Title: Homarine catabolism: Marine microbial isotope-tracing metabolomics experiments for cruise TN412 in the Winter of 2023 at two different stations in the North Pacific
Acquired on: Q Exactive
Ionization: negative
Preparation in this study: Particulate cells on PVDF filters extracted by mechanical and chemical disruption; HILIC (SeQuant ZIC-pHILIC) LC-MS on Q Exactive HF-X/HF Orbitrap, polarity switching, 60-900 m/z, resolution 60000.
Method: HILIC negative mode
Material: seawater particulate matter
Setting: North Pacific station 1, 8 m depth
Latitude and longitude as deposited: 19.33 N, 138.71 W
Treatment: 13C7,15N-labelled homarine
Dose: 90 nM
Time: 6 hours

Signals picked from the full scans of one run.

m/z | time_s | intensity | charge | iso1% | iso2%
82.029 | 357 | 1.7e5 | - | - | -
133.051 | 357 | 1.7e5 | - | - | -
81.045 | 357 | 1.5e5 | - | - | -
123.055 | 357 | 1.5e5 | - | - | -
136.051 | 357 | 1.3e5 | - | - | -
86.024 | 357 | 1.0e5 | - | - | -
111.055 | 357 | 1.0e5 | - | - | -
186.078 | 357 | 9.1e4 | - | - | -
95.024 | 357 | 8.3e4 | - | - | -
146.071 | 357 | 7.1e4 | - | - | -
173.083 | 357 | 7.1e4 | - | - | -
226.963 | 357 | 4.4e4 | - | - | -
115.920 | 359 | 4.5e4 | - | - | -
61.017 | 360 | 1.1e5 | - | - | -
96.056 | 360 | 8.4e4 | - | - | -
62.984 | 361 | 1.5e5 | - | - | -
161.913 | 361 | 1.1e5 | - | - | -
171.067 | 361 | 1.0e5 | - | - | -
67.029 | 361 | 6.0e4 | - | - | -
162.939 | 362 | 6.7e4 | - | - | -
209.949 | 362 | 5.8e4 | - | - | -
145.051 | 363 | 2.4e5 | - | - | -
105.045 | 363 | 1.7e5 | - | - | -
148.051 | 363 | 1.4e5 | - | - | -
118.040 | 363 | 1.3e5 | - | - | -
163.062 | 363 | 1.2e5 | - | - | -
150.066 | 363 | 1.2e5 | - | - | -
122.035 | 363 | 1.1e5 | - | - | -
61.003 | 363 | 1.1e5 | - | - | -
138.066 | 363 | 9.4e4 | - | - | -
144.056 | 363 | 6.9e4 | - | - | -
61.004 | 363 | 6.2e4 | - | - | -
172.062 | 363 | 5.8e4 | - | - | -
211.280 | 363 | 5.0e4 | - | - | -
273.077 | 364 | 1.6e5 | - | - | -
134.035 | 364 | 1.2e5 | - | - | -
61.978 | 364 | 6.5e4 | - | - | -
311.169 | 364 | 4.0e4 | - | - | -
61.998 | 365 | 9.6e4 | - | - | -
162.067 | 365 | 9.3e4 | - | - | -
99.019 | 365 | 6.8e4 | - | - | -
108.056 | 365 | 6.3e4 | - | - | -
212.017 | 365 | 5.7e4 | - | - | -
108.019 | 365 | 5.3e4 | - | - | -
157.011 | 365 | 4.9e4 | - | - | -
97.040 | 365 | 4.1e4 | - | - | -
175.062 | 366 | 4.8e4 | - | - | -
65.997 | 367 | 1.0e5 | - | - | -
61.027 | 367 | 9.2e4 | - | - | -
107.024 | 367 | 8.3e4 | - | - | -
134.071 | 367 | 6.1e4 | - | - | -
283.629 | 367 | 5.0e4 | - | - | -
129.018 | 367 | 4.1e4 | - | - | -
174.078 | 367 | 3.5e4 | - | - | -
96.959 | 367 | 3.0e4 | - | - | -
239.113 | 368 | 2.7e4 | - | - | -
205.159 | 368 | 1.6e5 | - | - | -
68.013 | 368 | 1.6e5 | - | - | -
110.035 | 368 | 1.1e5 | - | - | -
124.051 | 368 | 8.3e4 | - | - | -
61.036 | 368 | 7.8e4 | - | - | -
116.024 | 368 | 4.2e4 | - | - | -
130.040 | 369 | 1.4e5 | - | - | -
157.051 | 369 | 1.0e5 | - | - | -
131.035 | 369 | 1.0e5 | - | - | -
90.009 | 369 | 8.3e4 | - | - | -
199.170 | 369 | 4.8e4 | - | - | -
91.039 | 370 | 9.7e4 | - | - | -
115.003 | 370 | 4.7e4 | - | - | -
77.968 | 373 | 2.6e4 | - | - | -
251.032 | 374 | 5.6e4 | - | - | -
293.176 | 375 | 6.0e4 | - | - | -
87.008 | 376 | 4.0e4 | - | - | -
157.011 | 376 | 3.5e4 | - | - | -
139.975 | 377 | 3.5e4 | - | - | -
144.060 | 378 | 9.6e4 | - | - | -
61.027 | 378 | 7.3e4 | - | - | -
115.003 | 378 | 3.6e4 | - | - | -
151.039 | 378 | 3.2e4 | - | - | -
123.997 | 378 | 3.0e4 | - | - | -
112.984 | 379 | 3.4e4 | - | - | -
96.984 | 380 | 2.7e4 | - | - | -
227.202 | 381 | 3.7e4 | - | - | -
110.035 | 381 | 2.5e4 | - | - | -
377.142 | 382 | 2.5e4 | - | - | -
172.007 | 383 | 6.6e4 | - | - | -
212.017 | 383 | 5.4e4 | - | - | -
143.057 | 383 | 3.9e4 | - | - | -
129.055 | 383 | 3.2e4 | - | - | -
111.019 | 385 | 8.5e4 | - | - | -
117.928 | 385 | 4.4e4 | - | - | -
96.959 | 385 | 4.3e4 | - | - | -
61.004 | 388 | 6.4e4 | - | - | -
207.066 | 390 | 6.6e4 | - | - | -
61.027 | 390 | 6.2e4 | - | - | -
122.966 | 391 | 4.0e4 | - | - | -
238.128 | 393 | 6.6e4 | - | - | -
79.956 | 393 | 3.4e4 | - | - | -
109.040 | 394 | 1.9e5 | - | - | -
82.040 | 394 | 1.7e5 | - | - | -
123.055 | 394 | 4.9e4 | - | - | -
80.011 | 394 | 2.9e4 | - | - | -
226.958 | 395 | 2.5e4 | - | - | -
117.928 | 396 | 4.2e4 | - | - | -
151.039 | 396 | 3.7e4 | - | - | -
114.935 | 397 | 4.9e4 | - | - | -
112.984 | 397 | 2.8e4 | - | - | -
221.155 | 397 | 2.7e4 | - | - | -
339.904 | 398 | 5.5e4 | - | - | -
61.017 | 399 | 8.6e4 | - | - | -
157.012 | 399 | 3.1e4 | - | - | -
94.992 | 400 | 3.6e4 | - | - | -
61.027 | 401 | 6.9e4 | - | - | -
212.132 | 401 | 6.4e4 | - | - | -
95.975 | 401 | 4.2e4 | - | - | -
210.059 | 402 | 1.7e5 | - | - | -
135.970 | 402 | 5.6e4 | - | - | -
93.019 | 402 | 5.3e4 | - | - | -
129.055 | 402 | 4.2e4 | - | - | -
63.991 | 404 | 5.3e4 | - | - | -
251.032 | 404 | 4.1e4 | - | - | -
61.002 | 405 | 1.4e5 | - | - | -
148.112 | 405 | 6.0e4 | - | - | -
112.998 | 407 | 4.7e4 | - | - | -
194.906 | 407 | 3.1e4 | - | - | -
65.013 | 407 | 2.4e5 | - | - | -
82.040 | 407 | 2.2e5 | - | - | -
145.051 | 407 | 2.2e5 | - | - | -
105.045 | 407 | 2.0e5 | - | - | -
148.051 | 407 | 1.6e5 | - | - | -
118.040 | 407 | 1.4e5 | - | - | -
81.045 | 407 | 1.4e5 | - | - | -
171.067 | 407 | 1.3e5 | - | - | -
134.035 | 407 | 1.2e5 | - | - | -
124.051 | 407 | 9.6e4 | - | - | -
95.024 | 407 | 9.2e4 | - | - | -
99.019 | 407 | 6.2e4 | - | - | -
95.975 | 407 | 5.3e4 | - | - | -
117.928 | 407 | 3.9e4 | - | - | -
93.033 | 408 | 2.2e5 | - | - | -
184.007 | 408 | 4.2e4 | - | - | -
189.078 | 409 | 6.5e4 | - | - | -
114.019 | 409 | 3.8e4 | - | - | -
283.629 | 410 | 4.7e4 | - | - | -
221.154 | 410 | 3.4e4 | - | - | -
146.024 | 411 | 5.7e4 | - | - | -
94.029 | 411 | 3.1e4 | - | - | -
65.013 | 412 | 2.5e5 | - | - | -
92.024 | 412 | 2.5e5 | - | - | -
120.056 | 412 | 2.4e5 | - | - | -
145.051 | 412 | 2.4e5 | - | - | -
68.013 | 412 | 2.0e5 | - | - | -
133.051 | 412 | 1.9e5 | - | - | -
130.040 | 412 | 1.8e5 | - | - | -
121.051 | 412 | 1.7e5 | - | - | -
82.029 | 412 | 1.7e5 | - | - | -
163.062 | 412 | 1.6e5 | - | - | -
81.045 | 412 | 1.6e5 | - | - | -
110.035 | 412 | 1.5e5 | - | - | -
123.055 | 412 | 1.4e5 | - | - | -
136.051 | 412 | 1.4e5 | - | - | -
111.055 | 412 | 1.4e5 | - | - | -
186.078 | 412 | 1.4e5 | - | - | -
147.067 | 412 | 1.3e5 | - | - | -
150.067 | 412 | 1.3e5 | - | - | -
107.024 | 412 | 1.1e5 | - | - | -
96.056 | 412 | 9.5e4 | - | - | -
122.035 | 412 | 9.2e4 | - | - | -
162.067 | 412 | 9.1e4 | - | - | -
65.997 | 412 | 8.7e4 | - | - | -
177.078 | 412 | 6.6e4 | - | - | -
100.039 | 412 | 4.0e4 | - | - | -
61.115 | 413 | 1.8e5 | - | - | -
114.935 | 413 | 5.5e4 | - | - | -
172.121 | 414 | 4.1e4 | - | - | -
167.053 | 414 | 3.3e4 | - | - | -
141.000 | 415 | 1.2e5 | - | - | -
61.027 | 416 | 7.6e4 | - | - | -
228.070 | 416 | 3.4e4 | - | - | -
377.143 | 417 | 5.1e4 | - | - | -
339.905 | 417 | 4.2e4 | - | - | -
115.003 | 417 | 4.1e4 | - | - | -
154.947 | 418 | 3.7e4 | - | - | -
204.913 | 419 | 5.9e4 | - | - | -
272.019 | 419 | 4.9e4 | - | - | -
97.040 | 419 | 2.9e4 | - | - | -
212.017 | 420 | 5.8e4 | - | - | -
117.091 | 421 | 1.4e5 | - | - | -
184.007 | 421 | 3.3e4 | - | - | -
72.992 | 422 | 4.3e4 | - | - | -
134.894 | 423 | 3.5e4 | - | - | -
222.970 | 423 | 3.2e4 | - | - | -
80.011 | 426 | 4.6e4 | - | - | -
214.080 | 427 | 1.9e5 | - | - | -
117.928 | 428 | 5.9e4 | - | - | -
251.032 | 428 | 5.0e4 | - | - | -
168.049 | 429 | 1.5e5 | - | - | -
93.017 | 429 | 3.3e4 | - | - | -
96.959 | 429 | 5.2e4 | - | - | -
114.935 | 429 | 4.8e4 | - | - | -
102.055 | 430 | 8.6e4 | - | - | -
222.970 | 430 | 3.5e4 | - | - | -
96.984 | 431 | 3.5e4 | - | - | -
61.002 | 432 | 1.0e5 | - | - | -
61.017 | 433 | 1.1e5 | - | - | -
61.027 | 433 | 7.6e4 | - | - | -
312.012 | 433 | 2.7e4 | - | - | -
221.155 | 433 | 2.7e4 | - | - | -
61.036 | 434 | 6.0e4 | - | - | -
194.906 | 434 | 5.0e4 | - | - | -
211.280 | 434 | 4.9e4 | - | - | -
306.069 | 434 | 3.8e4 | - | - | -
167.053 | 434 | 3.6e4 | - | - | -
87.008 | 434 | 3.4e4 | - | - | -
109.040 | 435 | 2.0e5 | - | - | -
91.029 | 435 | 1.9e5 | - | - | -
82.040 | 435 | 1.4e5 | - | - | -
92.024 | 435 | 1.1e5 | - | - | -
68.013 | 435 | 7.5e4 | - | - | -
81.045 | 435 | 5.9e4 | - | - | -
111.055 | 435 | 5.3e4 | - | - | -
101.023 | 435 | 3.7e4 | - | - | -
107.024 | 435 | 2.6e4 | - | - | -
184.007 | 436 | 4.5e4 | - | - | -
145.051 | 437 | 7.2e4 | - | - | -
148.051 | 437 | 4.8e4 | - | - | -
107.035 | 438 | 2.5e5 | - | - | -
61.005 | 438 | 6.4e4 | - | - | -
130.040 | 438 | 5.5e4 | - | - | -
121.051 | 438 | 5.3e4 | - | - | -
123.930 | 438 | 2.6e4 | - | - | -
79.956 | 439 | 8.4e4 | - | - | -
80.916 | 439 | 3.9e4 | - | - | -
293.176 | 440 | 5.1e4 | - | - | -
473.283 | 441 | 3.4e4 | - | - | -
61.002 | 442 | 1.6e5 | - | - | -
337.906 | 442 | 1.3e5 | - | - | -
339.905 | 442 | 6.8e4 | - | - | -
250.037 | 442 | 3.7e4 | - | - | -
114.935 | 443 | 6.2e4 | - | - | -
238.128 | 444 | 5.3e4 | - | - | -
123.999 | 445 | 2.7e4 | - | - | -
118.040 | 447 | 1.0e5 | - | - | -
130.040 | 447 | 9.4e4 | - | - | -
144.056 | 447 | 4.2e4 | - | - | -
92.024 | 448 | 2.5e5 | - | - | -
65.013 | 448 | 2.1e5 | - | - | -
145.051 | 448 | 1.9e5 | - | - | -
120.056 | 448 | 1.7e5 | - | - | -
105.045 | 448 | 1.7e5 | - | - | -
121.051 | 448 | 1.5e5 | - | - | -
133.051 | 448 | 1.4e5 | - | - | -
148.051 | 448 | 1.3e5 | - | - | -
163.062 | 448 | 1.2e5 | - | - | -
134.035 | 448 | 1.1e5 | - | - | -
110.035 | 448 | 1.1e5 | - | - | -
171.067 | 448 | 1.1e5 | - | - | -
159.067 | 448 | 1.0e5 | - | - | -
150.066 | 448 | 1.0e5 | - | - | -
131.035 | 448 | 9.3e4 | - | - | -
107.024 | 448 | 9.0e4 | - | - | -
186.078 | 448 | 8.6e4 | - | - | -
66.008 | 448 | 7.5e4 | - | - | -
157.051 | 448 | 6.1e4 | - | - | -
138.066 | 448 | 5.6e4 | - | - | -
175.062 | 448 | 5.3e4 | - | - | -
99.019 | 448 | 5.3e4 | - | - | -
473.283 | 448 | 4.3e4 | - | - | -
74.023 | 448 | 4.0e4 | - | - | -
190.073 | 448 | 3.0e4 | - | - | -
86.024 | 449 | 7.6e4 | - | - | -
114.934 | 449 | 5.2e4 | - | - | -
151.039 | 449 | 3.5e4 | - | - | -
63.991 | 452 | 4.3e4 | - | - | -
140.985 | 452 | 3.6e4 | - | - | -
137.940 | 453 | 1.9e5 | - | - | -
96.008 | 453 | 3.2e4 | - | - | -
162.959 | 453 | 4.4e4 | - | - | -
184.007 | 453 | 3.4e4 | - | - | -
146.024 | 454 | 5.0e4 | - | - | -
139.937 | 454 | 3.9e4 | - | - | -
65.013 | 456 | 2.2e5 | - | - | -
132.056 | 456 | 2.2e5 | - | - | -
82.040 | 456 | 1.8e5 | - | - | -
68.013 | 456 | 1.6e5 | - | - | -
145.051 | 456 | 1.3e5 | - | - | -
82.029 | 456 | 1.2e5 | - | - | -
136.051 | 456 | 1.1e5 | - | - | -
65.997 | 456 | 1.1e5 | - | - | -
123.055 | 456 | 9.9e4 | - | - | -
111.055 | 456 | 8.9e4 | - | - | -
148.051 | 456 | 8.7e4 | - | - | -
107.024 | 456 | 7.4e4 | - | - | -
98.024 | 456 | 7.0e4 | - | - | -
157.051 | 456 | 5.5e4 | - | - | -
90.009 | 456 | 3.8e4 | - | - | -
157.012 | 456 | 3.5e4 | - | - | -
81.045 | 457 | 1.0e5 | - | - | -
122.035 | 457 | 7.4e4 | - | - | -
124.051 | 457 | 5.9e4 | - | - | -
111.019 | 457 | 5.3e4 | - | - | -
114.935 | 457 | 4.4e4 | - | - | -
188.939 | 458 | 3.9e4 | - | - | -
239.113 | 458 | 2.6e4 | - | - | -
130.086 | 460 | 5.4e4 | - | - | -
215.009 | 460 | 3.3e4 | - | - | -
355.098 | 462 | 3.6e4 | - | - | -
167.057 | 463 | 1.7e5 | - | - | -
101.023 | 464 | 3.2e4 | - | - | -
238.127 | 466 | 3.7e4 | - | - | -
80.011 | 467 | 3.1e4 | - | - | -
150.066 | 469 | 4.5e4 | - | - | -
251.032 | 469 | 4.1e4 | - | - | -
65.013 | 470 | 1.7e5 | - | - | -
82.040 | 470 | 1.2e5 | - | - | -
272.019 | 470 | 5.3e4 | - | - | -
148.051 | 470 | 5.3e4 | - | - | -
107.024 | 470 | 4.7e4 | - | - | -
194.906 | 470 | 4.0e4 | - | - | -
147.067 | 470 | 3.1e4 | - | - | -
61.027 | 471 | 8.8e4 | - | - | -
80.916 | 472 | 3.8e4 | - | - | -
188.939 | 472 | 3.4e4 | - | - | -
99.019 | 472 | 2.5e4 | - | - | -
61.017 | 473 | 8.3e4 | - | - | -
61.027 | 474 | 6.8e4 | - | - | -
154.087 | 475 | 3.2e4 | - | - | -
114.935 | 476 | 4.5e4 | - | - | -
123.901 | 476 | 3.6e4 | - | - | -
212.874 | 476 | 4.0e4 | - | - | -
61.009 | 478 | 4.6e4 | - | - | -
79.956 | 480 | 4.3e4 | - | - | -
115.003 | 480 | 3.7e4 | - | - | -
93.017 | 480 | 3.0e4 | - | - | -
164.035 | 481 | 4.4e4 | - | - | -
215.009 | 481 | 3.0e4 | - | - | -
101.023 | 482 | 4.2e4 | - | - | -
116.071 | 484 | 1.0e5 | - | - | -
169.098 | 485 | 2.2e5 | - | - | -
188.093 | 486 | 2.9e4 | - | - | -
109.040 | 486 | 2.3e5 | - | - | -
107.035 | 486 | 2.1e5 | - | - | -
91.029 | 486 | 1.5e5 | - | - | -
132.056 | 486 | 1.3e5 | - | - | -
178.071 | 486 | 1.3e5 | - | - | -
92.024 | 486 | 1.1e5 | - | - | -
123.055 | 486 | 5.5e4 | - | - | -
78.918 | 486 | 2.5e4 | - | - | -
120.056 | 487 | 7.8e4 | - | - | -
184.007 | 487 | 2.9e4 | - | - | -
130.086 | 488 | 4.5e4 | - | - | -
144.974 | 488 | 3.0e4 | - | - | -
119.034 | 489 | 2.9e4 | - | - | -
80.011 | 490 | 3.1e4 | - | - | -
214.080 | 491 | 1.8e5 | - | - | -
105.045 | 491 | 8.1e4 | - | - | -
162.959 | 491 | 3.6e4 | - | - | -
212.018 | 492 | 4.9e4 | - | - | -
138.940 | 492 | 3.8e4 | - | - | -
87.008 | 494 | 4.7e4 | - | - | -
293.176 | 494 | 4.5e4 | - | - | -
159.029 | 495 | 9.0e4 | - | - | -
156.942 | 495 | 4.0e4 | - | - | -
355.098 | 495 | 3.5e4 | - | - | -
377.143 | 496 | 6.2e4 | - | - | -
251.032 | 496 | 5.9e4 | - | - | -
151.039 | 496 | 4.4e4 | - | - | -
109.941 | 496 | 3.7e4 | - | - | -
61.005 | 497 | 3.7e4 | - | - | -
129.055 | 497 | 3.6e4 | - | - | -
171.067 | 497 | 3.7e4 | - | - | -
173.957 | 497 | 2.4e4 | - | - | -
132.056 | 498 | 1.0e5 | - | - | -
105.045 | 498 | 5.9e4 | - | - | -
101.023 | 498 | 3.6e4 | - | - | -
120.056 | 499 | 8.2e4 | - | - | -
111.019 | 499 | 5.2e4 | - | - | -
86.024 | 499 | 4.6e4 | - | - | -
162.041 | 502 | 1.7e5 | - | - | -
61.004 | 502 | 7.8e4 | - | - | -
72.992 | 502 | 3.5e4 | - | - | -
336.328 | 502 | 3.4e4 | - | - | -
139.937 | 502 | 3.3e4 | - | - | -
150.016 | 503 | 6.7e4 | - | - | -
126.986 | 503 | 5.4e4 | - | - | -
212.132 | 503 | 5.3e4 | - | - | -
157.011 | 503 | 3.7e4 | - | - | -
238.128 | 503 | 2.9e4 | - | - | -
115.039 | 504 | 5.1e4 | - | - | -
141.000 | 505 | 9.7e4 | - | - | -
146.024 | 505 | 4.3e4 | - | - | -
171.138 | 506 | 3.8e4 | - | - | -
188.092 | 506 | 3.3e4 | - | - | -
123.946 | 506 | 2.1e4 | - | - | -
91.029 | 508 | 2.2e5 | - | - | -
145.051 | 508 | 1.3e5 | - | - | -
102.055 | 508 | 1.0e5 | - | - | -
134.035 | 508 | 8.2e4 | - | - | -
121.051 | 508 | 8.1e4 | - | - | -
150.066 | 508 | 6.2e4 | - | - | -
